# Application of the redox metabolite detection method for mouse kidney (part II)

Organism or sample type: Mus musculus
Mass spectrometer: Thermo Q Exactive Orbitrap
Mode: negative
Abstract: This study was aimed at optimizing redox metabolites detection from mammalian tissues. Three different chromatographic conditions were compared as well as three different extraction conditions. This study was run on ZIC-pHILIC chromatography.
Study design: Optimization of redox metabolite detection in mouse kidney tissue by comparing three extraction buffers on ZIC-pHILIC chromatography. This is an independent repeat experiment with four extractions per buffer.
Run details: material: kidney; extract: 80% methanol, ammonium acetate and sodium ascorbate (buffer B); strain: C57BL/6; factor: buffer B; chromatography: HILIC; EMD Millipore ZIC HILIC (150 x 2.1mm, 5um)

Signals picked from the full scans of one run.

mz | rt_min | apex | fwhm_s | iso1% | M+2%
316.035 | 9.08 | 3.3e5 | 4 | - | -
86.516 | 9.08 | 2.3e5 | 13 | - | -
266.089 | 9.08 | 2.1e5 | 4 | - | -
427.151 | 9.08 | 1.9e5 | 12 | - | -
365.116 | 9.08 | 1.7e5 | 9 | - | -
252.021 | 9.08 | 1.3e5 | 9 | - | -
259.057 | 9.08 | 1.3e5 | 6 | - | -
253.218 | 9.08 | 1.2e5 | 4 | - | -
301.043 | 9.10 | 3.4e5 | 16 | - | -
402.165 | 9.11 | 6.7e5 | 9 | 20 | -
346.039 | 9.11 | 6.3e5 | 9 | - | -
115.023 | 9.11 | 4.8e5 | 19 | - | -
142.015 | 9.11 | 4.3e5 | 16 | - | -
493.053 | 9.11 | 3.7e5 | 13 | - | -
127.006 | 9.11 | 3.5e5 | 16 | - | -
756.159 | 9.11 | 2.9e5 | 9 | - | -
123.970 | 9.11 | 2.7e5 | 16 | - | -
492.054 | 9.11 | 2.1e5 | 6 | - | -
311.169 | 9.11 | 1.9e5 | 9 | - | -
374.037 | 9.11 | 1.8e5 | 9 | - | -
259.130 | 9.11 | 1.3e5 | 6 | - | -
265.148 | 9.11 | 1.3e5 | 3 | - | -
211.001 | 9.13 | 6.8e5 | 17 | - | -
86.025 | 9.13 | 4.6e5 | 13 | - | -
145.051 | 9.13 | 3.2e5 | 16 | - | -
508.120 | 9.13 | 2.7e5 | 10 | - | -
318.115 | 9.13 | 2.7e5 | 4 | - | -
302.035 | 9.13 | 2.6e5 | 7 | - | -
114.028 | 9.13 | 2.5e5 | 6 | - | -
300.120 | 9.13 | 2.3e5 | 14 | - | -
359.043 | 9.13 | 1.7e5 | 19 | - | -
626.064 | 9.13 | 1.2e5 | 10 | - | -
443.107 | 9.13 | 1.1e5 | 6 | - | -
344.019 | 9.13 | 1.1e5 | 6 | - | -
286.060 | 9.16 | 5.8e5 | 3 | - | -
624.069 | 9.16 | 4.6e5 | 10 | - | -
597.089 | 9.16 | 2.5e5 | 7 | - | -
196.984 | 9.16 | 2.4e5 | 14 | - | -
325.125 | 9.16 | 2.2e5 | 16 | - | -
286.978 | 9.16 | 1.4e5 | 8 | - | -
618.070 | 9.16 | 1.3e5 | 9 | - | -
241.217 | 9.16 | 1.3e5 | 3 | - | -
524.094 | 9.16 | 1.2e5 | 4 | - | -
339.200 | 9.16 | 1.2e5 | 3 | - | -
478.110 | 9.16 | 9.8e4 | 9 | - | -
319.048 | 9.16 | 7.6e4 | 4 | - | -
500.055 | 9.18 | 2.6e5 | 8 | - | -
501.047 | 9.18 | 3.8e5 | 10 | 19 | -
473.077 | 9.18 | 3.1e5 | 5 | - | -
207.990 | 9.18 | 1.6e5 | 13 | - | -
528.106 | 9.18 | 1.3e5 | 14 | - | -
365.135 | 9.18 | 8.0e4 | 4 | - | -
129.019 | 9.21 | 6.6e5 | 19 | - | -
311.019 | 9.21 | 6.5e5 | 7 | - | -
373.016 | 9.21 | 4.0e5 | 9 | 32 | -
124.016 | 9.21 | 3.6e5 | 6 | - | -
379.070 | 9.21 | 3.1e5 | 13 | - | -
749.087 | 9.21 | 2.4e5 | 7 | - | -
521.033 | 9.21 | 2.3e5 | 9 | - | -
273.000 | 9.21 | 1.7e5 | 12 | - | -
305.135 | 9.21 | 1.6e5 | 13 | - | -
288.076 | 9.21 | 1.5e5 | 9 | - | -
244.094 | 9.21 | 1.3e5 | 9 | - | -
197.976 | 9.21 | 1.3e5 | 10 | - | -
87.459 | 9.21 | 1.2e5 | 12 | - | -
368.122 | 9.21 | 1.2e5 | 4 | - | -
270.065 | 9.21 | 1.1e5 | 4 | - | -
304.979 | 9.21 | 9.8e4 | 9 | - | -
914.136 | 9.21 | 9.4e4 | 9 | - | -
474.070 | 9.21 | 8.2e4 | 12 | - | -
543.061 | 9.21 | 7.8e4 | 10 | - | -
253.057 | 9.21 | 7.7e4 | 4 | - | -
335.095 | 9.21 | 7.4e4 | 4 | - | -
665.070 | 9.23 | 1.9e5 | 10 | - | -
250.020 | 9.23 | 1.4e5 | 13 | - | -
378.032 | 9.23 | 1.4e5 | 4 | - | -
382.063 | 9.23 | 1.3e5 | 9 | - | -
408.012 | 9.23 | 9.6e4 | 9 | - | -
646.051 | 9.23 | 9.1e4 | 4 | - | -
542.114 | 9.23 | 7.9e4 | 9 | - | -
283.030 | 9.23 | 7.7e4 | 4 | - | -
372.087 | 9.23 | 7.1e4 | 4 | - | -
239.060 | 9.23 | 7.1e4 | 6 | - | -
430.150 | 9.25 | 7.7e4 | 9 | - | -
121.030 | 9.25 | 5.9e5 | 158 | - | -
912.136 | 9.25 | 5.8e5 | 13 | - | -
227.202 | 9.25 | 2.7e5 | 3 | 24 | -
146.059 | 9.25 | 2.5e5 | 10 | - | -
73.680 | 9.25 | 1.3e5 | 12 | - | -
143.071 | 9.25 | 1.3e5 | 21 | - | -
158.127 | 9.25 | 1.2e5 | 12 | - | -
842.171 | 9.25 | 1.2e5 | 7 | - | -
87.460 | 9.25 | 1.2e5 | 9 | - | -
308.024 | 9.25 | 9.1e4 | 4 | - | -
255.009 | 9.25 | 7.6e4 | 6 | - | -
250.145 | 9.25 | 7.2e4 | 6 | - | -
73.568 | 9.28 | 5.5e5 | 15 | - | -
371.084 | 9.28 | 3.0e5 | 16 | - | -
558.066 | 9.28 | 2.2e5 | 11 | - | -
166.054 | 9.28 | 2.1e5 | 81 | - | -
80.965 | 9.28 | 2.1e5 | 29 | - | -
269.523 | 9.28 | 1.5e5 | 4 | - | -
163.061 | 9.28 | 1.5e5 | 12 | - | -
133.087 | 9.28 | 1.2e5 | 10 | - | -
231.062 | 9.28 | 1.1e5 | 11 | - | -
662.605 | 9.28 | 9.9e4 | 10 | - | -
384.104 | 9.28 | 9.6e4 | 9 | - | -
267.072 | 9.28 | 9.4e4 | 4 | - | -
242.997 | 9.28 | 8.9e4 | 12 | - | -
400.140 | 9.28 | 7.9e4 | 6 | - | -
167.044 | 9.30 | 3.9e5 | 18 | - | -
292.059 | 9.30 | 2.6e5 | 13 | - | -
808.176 | 9.30 | 2.0e5 | 7 | - | -
170.046 | 9.30 | 1.4e5 | 12 | - | -
171.103 | 9.30 | 1.3e5 | 31 | - | -
771.126 | 9.30 | 1.2e5 | 9 | - | -
424.115 | 9.30 | 1.2e5 | 10 | - | -
285.019 | 9.30 | 1.1e5 | 18 | - | -
317.136 | 9.30 | 8.6e4 | 10 | - | -
302.101 | 9.30 | 7.4e4 | 4 | - | -
274.104 | 9.30 | 7.0e4 | 9 | - | -
374.070 | 9.33 | 3.9e5 | 13 | 14 | 15
203.020 | 9.33 | 3.8e5 | 26 | - | -
376.102 | 9.33 | 3.4e5 | 8 | - | -
320.066 | 9.33 | 2.5e5 | 10 | - | -
476.094 | 9.33 | 2.4e5 | 8 | 20 | -
336.069 | 9.33 | 2.2e5 | 10 | - | -
460.080 | 9.33 | 1.8e5 | 9 | - | -
99.009 | 9.33 | 1.4e5 | 25 | - | -
145.014 | 9.33 | 1.3e5 | 9 | - | -
123.902 | 9.33 | 9.2e4 | 18 | - | -
465.141 | 9.33 | 8.5e4 | 6 | - | -
685.091 | 9.33 | 8.4e4 | 14 | - | -
396.116 | 9.33 | 8.2e4 | 6 | - | -
682.132 | 9.33 | 7.5e4 | 13 | - | -
103.040 | 9.33 | 7.2e4 | 9 | - | -
533.114 | 9.33 | 7.0e4 | 4 | - | -
299.100 | 9.35 | 4.5e5 | 11 | - | -
562.037 | 9.35 | 1.6e5 | 14 | 22 | -
121.041 | 9.35 | 4.1e5 | 64 | - | -
188.104 | 9.35 | 3.3e5 | 15 | - | -
340.126 | 9.35 | 3.2e5 | 11 | 7 | -
265.083 | 9.35 | 1.3e5 | 15 | - | -
162.049 | 9.35 | 9.4e4 | 10 | - | -
386.125 | 9.35 | 7.5e4 | 9 | - | -
449.109 | 9.38 | 2.5e5 | 12 | 14 | -
684.088 | 9.38 | 2.5e5 | 14 | - | -
275.125 | 9.38 | 2.5e5 | 14 | - | -
204.052 | 9.38 | 2.4e5 | 12 | - | -
399.096 | 9.38 | 2.0e5 | 9 | - | -
261.073 | 9.38 | 1.8e5 | 12 | - | -
809.103 | 9.38 | 1.7e5 | 10 | - | -
153.036 | 9.38 | 1.3e5 | 6 | - | -
325.053 | 9.38 | 1.1e5 | 11 | - | -
135.945 | 9.38 | 9.7e4 | 16 | - | -
258.025 | 9.38 | 8.5e4 | 12 | - | -
297.973 | 9.38 | 8.0e4 | 10 | - | -
145.098 | 9.38 | 7.8e4 | 13 | - | -
94.993 | 9.38 | 7.7e4 | 16 | - | -
135.045 | 9.38 | 7.7e4 | 12 | - | -
355.125 | 9.38 | 7.3e4 | 22 | - | -
356.114 | 9.40 | 2.6e5 | 10 | 11 | -
187.109 | 9.40 | 6.8e5 | 13 | 9 | -
337.078 | 9.40 | 3.2e5 | 19 | 16 | -
466.124 | 9.40 | 2.3e5 | 13 | 14 | -
289.140 | 9.40 | 1.0e5 | 12 | - | -
578.089 | 9.40 | 8.6e4 | 8 | - | -
231.099 | 9.43 | 5.0e5 | 14 | 12 | -
377.002 | 9.43 | 1.8e5 | 12 | - | -
113.036 | 9.43 | 1.6e5 | 15 | - | -
243.062 | 9.43 | 1.6e5 | 11 | - | -
342.113 | 9.43 | 1.3e5 | 10 | 25 | -
298.028 | 9.43 | 1.2e5 | 12 | - | -
144.111 | 9.43 | 8.7e4 | 18 | - | -
311.100 | 9.43 | 7.9e4 | 12 | - | -
299.025 | 9.45 | 5.1e5 | 15 | - | -
135.971 | 9.45 | 3.9e5 | 34 | - | -
969.192 | 9.45 | 2.1e5 | 12 | - | -
267.099 | 9.45 | 1.7e5 | 11 | - | -
256.236 | 9.45 | 1.3e5 | 25 | - | -
502.135 | 9.45 | 7.3e4 | 8 | - | -
156.943 | 9.45 | 7.1e4 | 7 | - | -
294.180 | 9.45 | 7.1e4 | 7 | - | -
453.074 | 9.47 | 3.7e5 | 10 | 17 | 9
153.036 | 9.47 | 2.5e5 | 6 | - | -
653.142 | 9.47 | 2.5e5 | 14 | 15 | -
103.999 | 9.47 | 2.3e5 | 92 | - | -
359.121 | 9.47 | 2.1e5 | 11 | 23 | -
223.109 | 9.47 | 1.6e5 | 14 | - | -
350.040 | 9.47 | 1.4e5 | 9 | - | -
493.089 | 9.47 | 1.0e5 | 11 | - | -
475.055 | 9.47 | 9.6e4 | 6 | - | -
330.055 | 9.47 | 8.5e4 | 13 | - | -
224.083 | 9.47 | 8.4e4 | 6 | - | -
325.078 | 9.47 | 7.0e4 | 13 | - | -
593.145 | 9.50 | 6.8e5 | 9 | - | -
217.083 | 9.50 | 5.1e5 | 16 | - | -
166.018 | 9.50 | 2.8e5 | 19 | - | -
129.092 | 9.50 | 2.2e5 | 23 | - | -
153.533 | 9.50 | 2.0e5 | 13 | - | -
129.541 | 9.50 | 1.7e5 | 15 | - | -
344.024 | 9.50 | 1.6e5 | 12 | - | -
144.976 | 9.50 | 1.3e5 | 23 | - | -
143.046 | 9.50 | 1.2e5 | 10 | - | -
361.996 | 9.50 | 1.2e5 | 9 | - | -
306.048 | 9.50 | 1.1e5 | 13 | - | -
615.162 | 9.50 | 1.1e5 | 9 | 46 | -
631.180 | 9.50 | 1.0e5 | 6 | - | -
252.018 | 9.50 | 9.4e4 | 14 | - | -
378.098 | 9.50 | 8.9e4 | 13 | - | -
296.942 | 9.50 | 8.7e4 | 10 | - | -
358.128 | 9.50 | 8.6e4 | 10 | - | -
615.129 | 9.50 | 7.3e4 | 9 | - | -
351.051 | 9.52 | 3.1e5 | 21 | 15 | -
370.138 | 9.52 | 1.4e5 | 13 | - | -
153.067 | 9.52 | 1.1e5 | 12 | - | -
138.020 | 9.52 | 9.9e4 | 13 | - | -
595.142 | 9.52 | 8.9e4 | 7 | - | -
651.113 | 9.52 | 7.4e4 | 9 | - | -
635.145 | 9.54 | 6.8e5 | 9 | 30 | 13
288.066 | 9.54 | 2.3e5 | 16 | - | -
657.127 | 9.54 | 1.5e5 | 10 | - | -
78.959 | 9.55 | 6.3e5 | 6 | - | -
135.541 | 9.55 | 1.9e5 | 12 | - | -
380.063 | 9.55 | 1.9e5 | 13 | 33 | -
594.148 | 9.55 | 1.8e5 | 9 | - | -
200.057 | 9.55 | 1.8e5 | 15 | - | -
76.521 | 9.55 | 1.7e5 | 13 | - | -
177.034 | 9.55 | 1.6e5 | 15 | - | -
228.099 | 9.55 | 1.3e5 | 14 | - | -
213.017 | 9.55 | 9.2e4 | 9 | - | -
160.007 | 9.55 | 7.7e4 | 9 | - | -
250.020 | 9.55 | 7.5e4 | 10 | - | -
410.051 | 9.55 | 7.1e4 | 10 | - | -
254.078 | 9.57 | 7.1e4 | 16 | - | -
382.101 | 9.57 | 6.5e5 | 12 | - | -
146.040 | 9.57 | 5.2e5 | 6 | - | -
475.113 | 9.57 | 2.3e5 | 8 | - | -
498.104 | 9.57 | 2.0e5 | 12 | - | -
491.076 | 9.57 | 1.3e5 | 6 | - | -
344.033 | 9.57 | 1.3e5 | 13 | - | -
460.025 | 9.57 | 1.2e5 | 8 | - | -
318.047 | 9.57 | 1.2e5 | 19 | - | -
406.002 | 9.57 | 9.9e4 | 10 | - | -
253.217 | 9.57 | 9.7e4 | 31 | - | -
410.099 | 9.57 | 8.7e4 | 4 | - | -
379.136 | 9.57 | 8.0e4 | 6 | - | -
288.084 | 9.57 | 7.4e4 | 9 | - | -
418.070 | 9.60 | 5.4e5 | 8 | 13 | -
497.094 | 9.60 | 2.8e5 | 5 | - | -
335.075 | 9.60 | 2.7e5 | 13 | - | -
440.051 | 9.60 | 2.1e5 | 8 | 6 | -
488.162 | 9.60 | 1.6e5 | 15 | - | -
177.041 | 9.60 | 1.2e5 | 10 | - | -
415.146 | 9.60 | 1.1e5 | 15 | - | -
243.027 | 9.60 | 1.1e5 | 13 | - | -
291.048 | 9.60 | 7.4e4 | 10 | - | -
116.983 | 9.60 | 7.2e4 | 6 | - | -
462.034 | 9.60 | 7.2e4 | 7 | - | -
130.051 | 9.62 | 4.1e5 | 16 | - | -
543.114 | 9.62 | 2.9e5 | 9 | 19 | -
337.063 | 9.62 | 2.3e5 | 10 | - | -
199.025 | 9.62 | 2.2e5 | 26 | - | -
166.029 | 9.62 | 1.8e5 | 19 | - | -
313.004 | 9.62 | 1.1e5 | 10 | - | -
299.995 | 9.62 | 8.8e4 | 6 | - | -
441.041 | 9.62 | 8.3e4 | 13 | - | -
127.077 | 9.62 | 8.3e4 | 6 | - | -
303.030 | 9.62 | 7.9e4 | 13 | - | -
330.131 | 9.64 | 2.3e5 | 13 | - | -
433.123 | 9.64 | 1.5e5 | 10 | - | -
188.963 | 9.65 | 4.4e5 | 10 | - | -
172.958 | 9.65 | 3.5e5 | 19 | - | -
308.098 | 9.65 | 2.8e5 | 3 | - | -
101.061 | 9.65 | 2.7e5 | 697 | - | -
280.021 | 9.65 | 2.7e5 | 9 | - | -
264.109 | 9.65 | 2.5e5 | 15 | 23 | -
116.960 | 9.65 | 2.2e5 | 28 | - | -
184.002 | 9.65 | 2.1e5 | 13 | - | -
326.042 | 9.65 | 2.0e5 | 8 | - | -
331.046 | 9.65 | 1.9e5 | 10 | 5 | -
403.149 | 9.65 | 1.6e5 | 4 | - | -
293.043 | 9.65 | 1.5e5 | 10 | - | -
236.078 | 9.65 | 1.1e5 | 22 | - | -
192.023 | 9.65 | 1.1e5 | 16 | - | -
250.007 | 9.65 | 9.9e4 | 4 | - | -
88.988 | 9.65 | 9.9e4 | 7 | - | -
529.119 | 9.65 | 9.4e4 | 11 | 16 | -
361.045 | 9.65 | 9.2e4 | 6 | - | -
259.093 | 9.65 | 8.7e4 | 4 | - | -
339.200 | 9.65 | 8.6e4 | 6 | - | -
297.037 | 9.65 | 8.5e4 | 13 | - | -
100.040 | 9.65 | 8.3e4 | 12 | - | -
565.098 | 9.65 | 7.6e4 | 7 | 56 | -
163.062 | 9.65 | 7.4e4 | 6 | - | -
471.071 | 9.65 | 7.0e4 | 4 | - | -
258.038 | 9.67 | 6.3e5 | 10 | - | -
345.088 | 9.67 | 2.2e5 | 13 | - | -
93.035 | 9.67 | 2.1e5 | 100 | - | -
266.940 | 9.67 | 1.9e5 | 10 | - | -
419.108 | 9.67 | 1.6e5 | 9 | - | -
369.088 | 9.67 | 1.3e5 | 6 | - | -
349.019 | 9.67 | 9.8e4 | 4 | - | -
562.201 | 9.67 | 9.5e4 | 7 | - | -
320.011 | 9.67 | 9.3e4 | 10 | - | -
245.012 | 9.67 | 9.1e4 | 6 | - | -
331.055 | 9.67 | 8.8e4 | 12 | - | -
406.149 | 9.67 | 8.3e4 | 10 | - | -
515.091 | 9.67 | 7.8e4 | 4 | - | -
388.015 | 9.67 | 7.8e4 | 9 | - | -
292.067 | 9.67 | 7.7e4 | 4 | - | -
556.166 | 9.67 | 7.5e4 | 13 | - | -
281.984 | 9.67 | 7.4e4 | 9 | - | -
152.060 | 9.69 | 5.6e5 | 10 | - | -
202.004 | 9.69 | 3.8e5 | 15 | - | -
322.024 | 9.69 | 2.2e5 | 13 | 27 | -
251.004 | 9.69 | 2.2e5 | 11 | - | -
279.536 | 9.69 | 1.7e5 | 3 | - | -
666.145 | 9.69 | 1.6e5 | 4 | - | -
201.982 | 9.69 | 1.5e5 | 7 | - | -
536.186 | 9.69 | 1.5e5 | 8 | - | -
348.024 | 9.69 | 1.5e5 | 7 | - | -
627.125 | 9.69 | 1.3e5 | 10 | - | -
405.066 | 9.69 | 1.2e5 | 9 | - | -
197.987 | 9.69 | 1.1e5 | 21 | - | -
561.086 | 9.69 | 8.8e4 | 7 | 11 | 21
399.049 | 9.69 | 8.1e4 | 4 | - | -
147.043 | 9.72 | 6.7e5 | 13 | - | -
245.971 | 9.72 | 5.8e5 | 7 | - | -
522.171 | 9.72 | 5.7e5 | 7 | 15 | 1
451.087 | 9.72 | 5.5e5 | 8 | 12 | -
361.102 | 9.72 | 4.6e5 | 9 | 13 | -
183.971 | 9.72 | 4.3e5 | 9 | - | -
267.072 | 9.72 | 2.2e5 | 9 | - | -
440.154 | 9.72 | 1.9e5 | 9 | 9 | -
299.137 | 9.72 | 1.3e5 | 25 | - | -
213.017 | 9.72 | 1.3e5 | 6 | - | -
301.966 | 9.72 | 1.2e5 | 9 | - | -
149.053 | 9.72 | 1.2e5 | 9 | - | -
413.081 | 9.72 | 1.2e5 | 4 | - | -
241.217 | 9.72 | 1.1e5 | 18 | - | -
247.039 | 9.72 | 1.0e5 | 11 | - | -
242.078 | 9.72 | 9.9e4 | 11 | - | -
454.168 | 9.72 | 9.7e4 | 6 | - | -
282.252 | 9.72 | 9.3e4 | 6 | - | -
135.045 | 9.72 | 8.1e4 | 9 | - | -
538.102 | 9.72 | 8.0e4 | 4 | - | -
328.981 | 9.72 | 8.0e4 | 4 | - | -
347.121 | 9.72 | 7.4e4 | 13 | - | -
260.089 | 9.74 | 5.8e5 | 12 | - | -
560.082 | 9.74 | 4.1e5 | 10 | - | -
145.014 | 9.74 | 3.7e5 | 22 | - | -
132.024 | 9.74 | 3.2e5 | 12 | - | -
247.094 | 9.74 | 2.1e5 | 10 | - | -
202.036 | 9.74 | 1.8e5 | 13 | - | -
140.012 | 9.74 | 1.8e5 | 15 | - | -
270.006 | 9.74 | 1.4e5 | 10 | - | -
351.094 | 9.74 | 1.3e5 | 10 | - | -
227.960 | 9.74 | 8.8e4 | 4 | - | -
290.034 | 9.74 | 8.5e4 | 6 | - | -
220.029 | 9.74 | 7.6e4 | 4 | - | -
336.999 | 9.74 | 7.3e4 | 4 | - | -
370.072 | 9.74 | 7.2e4 | 6 | - | -
339.064 | 9.77 | 6.0e5 | 4 | - | -
431.092 | 9.77 | 5.8e5 | 4 | - | -
301.066 | 9.77 | 5.2e5 | 10 | 4 | -
540.054 | 9.77 | 5.0e5 | 3 | 27 | -
403.149 | 9.77 | 4.7e5 | 4 | - | -
156.030 | 9.77 | 4.7e5 | 15 | - | -
135.971 | 9.77 | 4.3e5 | 271 | - | -
468.130 | 9.77 | 4.3e5 | 5 | 12 | -
142.051 | 9.77 | 3.7e5 | 13 | - | -
256.096 | 9.77 | 3.3e5 | 4 | - | -
279.053 | 9.77 | 2.5e5 | 4 | - | -
471.152 | 9.77 | 2.5e5 | 4 | - | -
237.125 | 9.77 | 2.4e5 | 5 | - | -
218.067 | 9.77 | 2.3e5 | 15 | - | -
408.079 | 9.77 | 2.3e5 | 20 | 24 | -
561.112 | 9.77 | 2.1e5 | 4 | - | -
294.083 | 9.77 | 2.0e5 | 4 | - | -
361.045 | 9.77 | 1.7e5 | 4 | - | -
335.003 | 9.77 | 1.6e5 | 9 | - | -
226.049 | 9.77 | 1.5e5 | 13 | - | -
152.996 | 9.77 | 1.5e5 | 15 | - | -
288.055 | 9.77 | 1.5e5 | 4 | - | -
339.075 | 9.77 | 1.3e5 | 4 | - | -
313.058 | 9.77 | 1.2e5 | 4 | - | -
265.148 | 9.77 | 1.2e5 | 26 | - | -
389.134 | 9.77 | 1.2e5 | 4 | - | -
205.160 | 9.77 | 1.1e5 | 9 | - | -
234.026 | 9.77 | 1.1e5 | 3 | - | -
390.081 | 9.77 | 1.0e5 | 4 | - | -
313.974 | 9.77 | 1.0e5 | 9 | - | -
288.064 | 9.77 | 1.0e5 | 3 | - | -
339.200 | 9.77 | 9.3e4 | 4 | - | -
397.148 | 9.77 | 8.7e4 | 7 | - | -
634.155 | 9.77 | 8.2e4 | 10 | 10 | -
308.063 | 9.77 | 8.0e4 | 4 | - | -
131.990 | 9.77 | 8.0e4 | 12 | - | -
557.082 | 9.77 | 7.0e4 | 22 | - | -
